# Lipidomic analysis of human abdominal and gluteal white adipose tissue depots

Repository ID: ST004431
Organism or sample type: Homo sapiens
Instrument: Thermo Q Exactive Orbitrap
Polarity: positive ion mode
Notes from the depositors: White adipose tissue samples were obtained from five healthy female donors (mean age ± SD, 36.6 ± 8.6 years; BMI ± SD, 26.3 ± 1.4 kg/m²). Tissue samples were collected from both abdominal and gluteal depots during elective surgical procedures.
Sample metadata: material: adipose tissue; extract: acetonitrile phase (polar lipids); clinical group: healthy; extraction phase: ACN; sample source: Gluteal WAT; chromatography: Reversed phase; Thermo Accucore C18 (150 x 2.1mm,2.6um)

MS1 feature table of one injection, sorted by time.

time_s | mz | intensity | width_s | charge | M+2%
1320 | 528.913 | 5.0e4 | 83 | - | -
1320 | 820.780 | 4.6e4 | 29 | - | -
1323 | 402.359 | 5.7e4 | 37 | - | -
1323 | 264.929 | 4.6e4 | 32 | - | -
1326 | 638.310 | 5.2e4 | 104 | - | -
1328 | 864.803 | 1.4e5 | 43 | 1 | -
1328 | 613.561 | 4.6e4 | 24 | - | -
1331 | 845.701 | 9.9e4 | 11 | - | -
1331 | 358.369 | 5.4e4 | 101 | - | -
1334 | 461.328 | 5.4e4 | 21 | - | -
1334 | 363.172 | 4.9e4 | 43 | - | -
1336 | 890.819 | 2.0e5 | 16 | 1 | -
1336 | 895.775 | 1.5e5 | 18 | - | -
1336 | 585.478 | 5.5e4 | 40 | - | -
1336 | 270.316 | 5.3e4 | 62 | - | -
1336 | 797.743 | 4.8e4 | 27 | - | -
1339 | 483.343 | 4.5e4 | 13 | - | -
1339 | 913.788 | 4.2e4 | 19 | - | -
1341 | 359.859 | 5.0e4 | 57 | - | -
1344 | 838.788 | 1.5e5 | 46 | 1 | -
1344 | 538.801 | 5.5e4 | 27 | - | -
1344 | 417.302 | 5.1e4 | 102 | - | -
1344 | 289.178 | 5.0e4 | 48 | - | -
1344 | 830.808 | 4.3e4 | 16 | - | -
1347 | 869.759 | 1.4e5 | 38 | 1 | -
1347 | 843.743 | 1.2e5 | 29 | 1 | -
1347 | 502.412 | 6.8e4 | 27 | - | -
1347 | 729.520 | 5.3e4 | 29 | - | -
1347 | 820.740 | 5.2e4 | 48 | - | -
1347 | 460.294 | 4.4e4 | 19 | - | -
1347 | 413.239 | 3.8e4 | 19 | - | -
1350 | 420.969 | 4.6e4 | 16 | - | -
1350 | 326.342 | 4.2e4 | 14 | - | -
1352 | 930.850 | 1.8e5 | 16 | 1 | -
1352 | 935.806 | 1.7e5 | 16 | 1 | -
1355 | 372.067 | 4.3e4 | 16 | - | -
1355 | 637.470 | 4.3e4 | 30 | - | -
1358 | 643.837 | 5.1e4 | 43 | - | -
1360 | 837.738 | 5.4e4 | 27 | - | -
1360 | 261.093 | 5.1e4 | 11 | - | -
